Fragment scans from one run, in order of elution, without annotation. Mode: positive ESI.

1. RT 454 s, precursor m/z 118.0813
#mz,I(rel)
100.080,100
106.908,18

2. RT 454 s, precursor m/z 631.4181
#mz,I(rel)
628.900,100
284.073,55
124.079,32
250.170,24
589.342,24
603.419,23
177.110,23
283.171,23
175.134,20
628.433,20
629.405,19
339.904,19
311.294,19
442.286,18
168.103,17
610.456,16
603.068,15
211.124,15

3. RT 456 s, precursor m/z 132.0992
#mz,I(rel)
132.100,100
97.005,21
116.970,16
97.955,14
86.103,10
86.095,9
108.109,8

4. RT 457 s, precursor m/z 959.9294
#mz,I(rel)
414.725,100
506.123,86
294.031,69
957.552,68
694.859,65
745.259,62
900.342,62
480.734,58
957.630,58
476.914,57
780.976,54
826.962,54
871.270,54
591.484,52
746.937,50
688.882,49
323.256,48
817.527,48

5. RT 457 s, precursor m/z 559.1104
#mz,I(rel)
557.405,100
551.391,82
133.090,81
418.666,60
117.095,59
301.205,53
333.183,45
484.820,42
225.262,41
221.137,40
239.156,39
439.267,37
310.197,35
323.856,33
459.323,30
280.842,29
557.342,29
283.181,29

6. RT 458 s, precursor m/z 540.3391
#mz,I(rel)
417.241,100
133.083,84
538.380,81
417.733,72
538.425,61
349.119,59
229.920,56
435.230,53
241.144,50
537.841,49
279.157,43
402.979,42
348.853,37
222.136,36
537.326,36
333.176,36
316.887,35
522.904,34

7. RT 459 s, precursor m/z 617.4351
#mz,I(rel)
615.416,100
227.190,85
366.878,69
469.352,65
312.146,53
541.039,50
391.200,49
133.081,46
498.743,40
582.752,38
113.058,37
427.347,36
501.189,31
446.892,28
507.279,25
232.880,24
400.838,18
518.348,17

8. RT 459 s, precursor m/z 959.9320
#mz,I(rel)
518.353,100
799.453,73
562.715,70
895.700,69
860.620,68
369.248,65
599.375,56
503.292,55
698.492,52
686.661,45
926.292,43
361.125,39
437.769,38
310.133,38
653.602,38
790.562,38
365.259,35
957.987,32

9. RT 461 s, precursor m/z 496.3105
#mz,I(rel)
247.935,100
166.089,70
85.099,69
184.071,64
239.135,64
466.268,63
380.868,53
437.230,53
327.198,52
374.730,52
89.055,50
333.184,50
406.930,43
225.254,42
366.989,41
133.081,36
99.985,32
472.929,29

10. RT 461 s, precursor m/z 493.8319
#mz,I(rel)
373.212,100
89.057,70
333.200,67
481.260,66
374.211,65
175.095,60
134.088,58
373.721,56
218.914,48
295.085,48
181.084,47
258.880,46
400.824,46
169.191,44
272.112,40
332.167,40
127.145,38
391.192,38

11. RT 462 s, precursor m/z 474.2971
#mz,I(rel)
351.223,100
333.186,83
195.006,83
111.118,64
351.704,63
90.064,58
177.109,56
181.923,55
141.161,51
218.950,51
311.259,51
268.953,50
360.250,48
419.240,45
403.249,45
341.146,36
401.838,32
133.090,26

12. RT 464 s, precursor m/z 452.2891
#mz,I(rel)
450.304,100
329.185,92
133.085,80
305.149,77
394.361,70
257.251,64
349.170,64
449.836,64
337.213,62
226.273,56
337.303,55
347.147,50
327.969,45
80.948,43
205.194,39
325.005,37
413.741,37
284.815,34

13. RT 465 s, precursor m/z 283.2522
#mz,I(rel)
265.246,100
247.245,81
157.121,78
181.158,77
115.075,72
85.099,69
143.102,69
107.085,67
216.042,60
248.245,58
102.062,54
279.876,50
191.178,48
265.286,47
119.045,44
204.837,43
143.148,40
256.887,38

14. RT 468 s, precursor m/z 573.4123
#mz,I(rel)
311.287,100
184.076,78
480.984,50
526.442,35

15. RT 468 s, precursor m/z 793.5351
#mz,I(rel)
716.776,100
374.257,80
791.577,70
791.533,61
748.686,58
334.963,51
535.412,49
352.116,48
625.551,48
636.558,48
695.300,46
506.768,40
580.765,39
552.663,37
627.483,36
437.263,33
619.744,32
745.464,30

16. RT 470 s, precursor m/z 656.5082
#mz,I(rel)
640.507,100
639.509,99
133.086,60
578.837,49
177.110,37
533.318,32
384.221,30
610.084,28
418.824,26
446.290,26
631.119,26
117.085,25
455.385,24
632.834,23
384.689,21
291.210,20
578.775,20
440.856,20

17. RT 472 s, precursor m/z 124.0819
#mz,I(rel)
83.062,100
107.061,36

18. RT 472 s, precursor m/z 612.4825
#mz,I(rel)
595.477,100
371.233,50
315.184,38
394.093,33
133.080,32
455.065,29
177.110,28
309.193,25
231.879,24
221.140,23
336.853,23
113.057,22
352.971,22
358.332,21
189.165,20
564.644,19
596.530,19
87.041,19

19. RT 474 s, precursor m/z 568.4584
#mz,I(rel)
551.461,100
327.202,79
552.472,39
242.847,34
506.966,34
177.110,32
329.212,30
328.200,28
480.686,27
89.058,23
282.274,22
178.115,22
504.847,22
565.550,21
308.007,21
395.788,21
520.710,18
239.154,18

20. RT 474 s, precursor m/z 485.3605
#mz,I(rel)
344.990,100
220.978,89
483.368,82
440.842,81
323.156,68
151.042,57
441.787,54
235.123,47
205.133,46
436.793,40
397.839,40
438.823,27
316.219,15

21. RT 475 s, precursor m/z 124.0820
#mz,I(rel)
124.086,100
123.089,21
124.035,6

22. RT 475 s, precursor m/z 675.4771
#mz,I(rel)
157.088,100
383.201,87
421.095,84
246.990,69
673.491,55
433.936,51
433.276,50
530.662,48
413.342,47
251.122,44
538.979,38
209.859,36
235.044,35
621.556,34
350.271,21
229.177,17

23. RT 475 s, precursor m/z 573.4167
#mz,I(rel)
537.996,100
451.377,92
517.130,92
244.085,90
552.654,81
414.689,78
491.721,75
411.936,69
472.967,57
570.414,51
311.295,49
406.044,33
568.127,33
294.007,26
379.997,26
539.499,15

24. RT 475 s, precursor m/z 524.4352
#mz,I(rel)
133.084,100
507.425,100
508.427,68
283.172,65
305.071,60
177.105,53
506.914,53
507.484,51
223.094,49
462.763,43
260.852,41
213.112,39
228.907,39
309.191,38
471.727,35
298.240,29
507.096,21
432.963,15

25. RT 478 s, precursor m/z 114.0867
#mz,I(rel)
114.092,100
114.068,28
114.118,26

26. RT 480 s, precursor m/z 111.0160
#mz,I(rel)
109.021,100
79.017,94
101.013,60
98.958,39
86.080,10
101.096,10

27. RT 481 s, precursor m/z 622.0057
#mz,I(rel)
386.096,100
269.941,99
331.952,83
249.993,81
581.344,81
246.987,79
396.000,78
155.139,74
310.019,68
415.970,67
413.980,66
103.074,65
271.150,64
478.058,64
244.125,61
213.128,58
333.943,58
573.869,57

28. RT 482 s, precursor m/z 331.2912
#mz,I(rel)
113.030,100
117.070,98
313.290,97
111.061,96
149.100,82
314.298,81
131.090,67
296.875,54
284.890,45
107.053,20
118.012,20
148.058,19

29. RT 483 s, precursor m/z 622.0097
#mz,I(rel)
176.049,100
477.974,74
395.974,68
359.230,66
290.923,61
377.257,60
331.948,58
620.397,57
329.961,56
604.766,56
413.998,54
495.997,54
423.363,53
511.401,46
393.157,43
483.113,41
548.777,41
244.923,39

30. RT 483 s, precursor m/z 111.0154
#mz,I(rel)
97.008,100
109.017,35

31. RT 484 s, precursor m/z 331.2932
#mz,I(rel)
121.081,100
313.293,92
186.111,69
117.069,66
89.040,63
283.899,62
147.083,59
284.817,57
329.222,51
257.245,45
275.239,44
124.165,16

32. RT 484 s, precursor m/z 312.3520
#mz,I(rel)
221.158,100
202.028,96
310.345,94
294.898,69
217.015,66
267.919,65
267.101,63
247.853,58
283.958,51
270.849,49
192.037,47
253.199,15

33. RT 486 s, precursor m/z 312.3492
#mz,I(rel)
294.188,100
310.349,100
281.121,96
191.094,76
288.072,54
272.934,19
127.113,13
295.323,13

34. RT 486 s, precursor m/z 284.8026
#mz,I(rel)
194.879,100
215.885,64
265.177,63
241.274,59
262.890,52
279.904,41

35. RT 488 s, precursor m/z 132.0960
#mz,I(rel)
132.100,100
86.099,25
86.128,18
117.963,17

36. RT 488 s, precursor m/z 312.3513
#mz,I(rel)
233.150,100
301.065,96
273.148,95

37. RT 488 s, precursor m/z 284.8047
#mz,I(rel)
281.933,100
99.077,94
281.906,94
265.219,93
262.899,82
283.209,74
250.814,64
283.150,60
216.917,57
228.904,20

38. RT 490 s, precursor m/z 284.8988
#mz,I(rel)
261.897,100
256.899,69
149.013,65
180.143,61
109.099,49
231.131,49
149.135,46
243.889,45
248.939,43
279.906,40
181.158,30
263.081,23
217.934,8

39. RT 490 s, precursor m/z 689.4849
#mz,I(rel)
687.461,100
686.429,98
595.774,96
196.017,80
669.371,79
686.463,79
278.845,75
179.127,75
335.899,75
452.348,62
608.357,62
270.983,61
689.475,61
159.965,60
363.228,59
519.336,57
250.971,52
242.857,51

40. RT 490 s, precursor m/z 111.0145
#mz,I(rel)
92.945,100
74.937,70
87.999,14

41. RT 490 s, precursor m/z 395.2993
#mz,I(rel)
393.299,100
225.113,42
372.202,38
353.298,38
232.044,32
346.778,29
393.216,28
346.939,28
393.250,21

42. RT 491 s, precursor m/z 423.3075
#mz,I(rel)
395.228,100
248.862,86
217.038,75
278.034,72
375.826,72
249.086,69
399.836,68
421.297,67
403.235,66
173.047,64
158.994,60
353.203,59
201.019,58
339.184,58
360.204,57
401.243,57
205.036,54
190.902,53

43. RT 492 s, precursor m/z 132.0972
#mz,I(rel)
121.021,100
100.014,38

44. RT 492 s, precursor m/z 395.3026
#mz,I(rel)
395.308,100
158.959,32
275.126,17
336.156,16
368.211,13
226.955,13
208.929,12
377.330,11
393.297,8
160.799,3
324.789,3

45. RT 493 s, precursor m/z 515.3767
#mz,I(rel)
371.277,100
372.282,26
512.502,10
497.383,9
208.022,6
245.177,6
127.111,6
499.402,6
258.891,5
327.238,5
373.288,5
413.299,5
83.020,5
99.112,5
310.822,4
317.131,4
382.958,2

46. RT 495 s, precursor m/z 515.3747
#mz,I(rel)
371.278,100
372.279,26
371.339,12
127.111,10
277.874,9
238.919,9
243.942,9
497.382,8
433.243,8
358.202,8
373.304,8
327.144,8
512.368,6
389.294,6
269.839,6
245.174,5
369.281,5
372.449,2

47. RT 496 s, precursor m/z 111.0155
#mz,I(rel)
106.013,100
87.002,30

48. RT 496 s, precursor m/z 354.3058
#mz,I(rel)
331.302,100
332.300,56
150.973,50
118.068,41
101.039,38
222.910,33
121.085,32
261.161,32
200.858,30
117.961,24
352.392,22
296.177,19
259.860,16
245.224,15
350.075,9
313.288,5

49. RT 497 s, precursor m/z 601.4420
#mz,I(rel)
599.194,100
320.231,87
158.960,80
233.042,79
431.924,72
259.134,69
581.224,59
293.181,58
252.128,55
263.167,53
587.957,51
433.333,50
416.060,47
507.317,46
495.723,38
471.136,15

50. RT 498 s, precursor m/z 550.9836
#mz,I(rel)
539.493,100
158.963,92
539.983,92
415.361,87
528.135,84
195.119,76
529.997,76
498.207,73
347.212,72
121.956,69
115.963,68
148.957,64
208.908,60
326.836,56
135.966,54
513.418,54
531.436,53
358.845,46

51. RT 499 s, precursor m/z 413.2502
#mz,I(rel)
301.141,100
314.935,52
226.246,46
411.345,43
350.963,42
392.919,38
352.968,37
355.149,35
355.300,34
326.132,23
284.808,22
243.870,6

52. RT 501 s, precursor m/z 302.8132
#mz,I(rel)
162.906,100
150.956,42
181.917,38
284.903,38
284.815,33
138.908,31
217.893,30
251.911,27
211.170,26
277.912,21
279.902,20
301.160,20
301.255,20
162.974,14
219.226,7
111.128,4

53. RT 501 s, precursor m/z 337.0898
#mz,I(rel)
162.908,100
95.083,89
317.238,78
278.833,58
257.052,49
331.876,49
207.199,28
309.846,24
294.258,22
300.132,20

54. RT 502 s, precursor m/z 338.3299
#mz,I(rel)
303.303,100
321.316,81
170.154,76
149.129,75
226.213,60
313.890,55
142.120,46
181.154,44
336.252,42
240.230,41
153.127,39
151.097,37
169.194,37
138.134,36
128.104,35
322.324,35
123.114,32
173.045,30

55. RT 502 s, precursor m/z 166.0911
#mz,I(rel)
124.086,100
125.078,68
106.064,57

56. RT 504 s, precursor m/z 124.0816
#mz,I(rel)
83.061,100

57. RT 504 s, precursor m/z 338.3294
#mz,I(rel)
303.314,100
111.074,92
156.139,91
336.227,83
280.127,75
321.297,60
212.200,59
321.187,57
197.184,52
331.873,34
304.298,19
268.727,14
180.913,13

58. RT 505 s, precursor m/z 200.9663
#mz,I(rel)
200.969,100
114.957,46
140.964,43
143.042,42
177.959,41
159.942,41
161.968,34
182.968,25
124.040,20

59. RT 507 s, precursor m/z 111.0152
#mz,I(rel)
99.511,100
108.513,42

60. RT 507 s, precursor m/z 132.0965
#mz,I(rel)
86.096,100
117.959,56
118.967,54

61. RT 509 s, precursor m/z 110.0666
#mz,I(rel)
110.069,100
107.884,64
93.045,16

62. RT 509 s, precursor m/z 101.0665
#mz,I(rel)
101.069,100
100.111,19
100.073,19

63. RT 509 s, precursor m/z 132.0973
#mz,I(rel)
132.098,100
100.019,29
86.095,29
116.971,21
87.096,21

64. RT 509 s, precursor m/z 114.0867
#mz,I(rel)
114.092,100
114.065,19
114.041,11
114.306,5

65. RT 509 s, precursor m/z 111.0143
#mz,I(rel)
106.017,100
91.007,86
100.014,83
92.948,32

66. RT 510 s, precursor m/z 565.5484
#mz,I(rel)
476.697,100
176.970,94
282.278,94
281.297,83
299.306,81
311.259,73
498.766,67
282.186,65
310.306,65
311.294,65
526.750,62
309.331,60
309.671,60
563.398,58
203.045,58
342.777,57
562.367,51
558.466,50

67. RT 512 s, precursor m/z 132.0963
#mz,I(rel)
86.098,100
116.968,60
101.011,48
87.098,47
102.956,45
121.024,44
100.009,42
117.958,11

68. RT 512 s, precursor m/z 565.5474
#mz,I(rel)
311.313,100
310.311,95
282.289,74
281.292,71
283.281,52
327.339,42
498.972,30
480.781,27
309.319,25
402.710,23
178.005,22
299.330,20
548.648,20
297.115,19
393.109,18
299.318,15
328.328,14
309.356,13

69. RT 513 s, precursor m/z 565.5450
#mz,I(rel)
282.279,100
310.309,76
299.306,41
327.341,25
311.315,24
281.300,16
563.478,12
525.140,11
331.068,10
402.897,10
309.328,10
514.487,9
271.224,9
554.822,9
471.435,9
563.132,9
563.425,8
283.271,8

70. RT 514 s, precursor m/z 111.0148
#mz,I(rel)
97.005,100
106.013,84
88.002,80

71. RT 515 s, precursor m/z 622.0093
#mz,I(rel)
270.919,100
246.925,70
602.022,61
540.001,60
393.969,59
292.916,46
349.970,39
189.914,39
331.939,39
248.912,37
252.920,37
578.792,37
455.978,36
332.953,34
502.960,32
270.124,31
285.949,31
269.967,30

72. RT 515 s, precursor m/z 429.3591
#mz,I(rel)
401.335,100
281.085,93
208.902,87
393.351,81
260.890,80
206.898,55
190.898,42
290.882,22
323.378,20

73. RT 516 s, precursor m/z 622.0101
#mz,I(rel)
389.227,100
452.730,97
284.812,86
394.977,82
309.947,82
603.474,78
227.197,78
558.023,77
274.930,76
526.812,76
455.998,74
247.998,66
530.761,63
589.454,63
333.193,62
560.545,59
122.079,58
391.989,58

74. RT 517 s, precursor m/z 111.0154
#mz,I(rel)
108.516,100
99.513,87
100.509,54
90.503,17
91.504,16
100.230,10

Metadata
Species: Homo sapiens
Mass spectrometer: maXis
Preparation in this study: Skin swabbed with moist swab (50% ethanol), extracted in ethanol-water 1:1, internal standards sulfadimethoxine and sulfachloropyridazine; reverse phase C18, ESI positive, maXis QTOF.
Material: facial skin swab
Extract: ethanol-water 1:1
Method: C18 reverse phase, ESI positive, maXis
Clinical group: healthy
Study: Shiseido skin samples
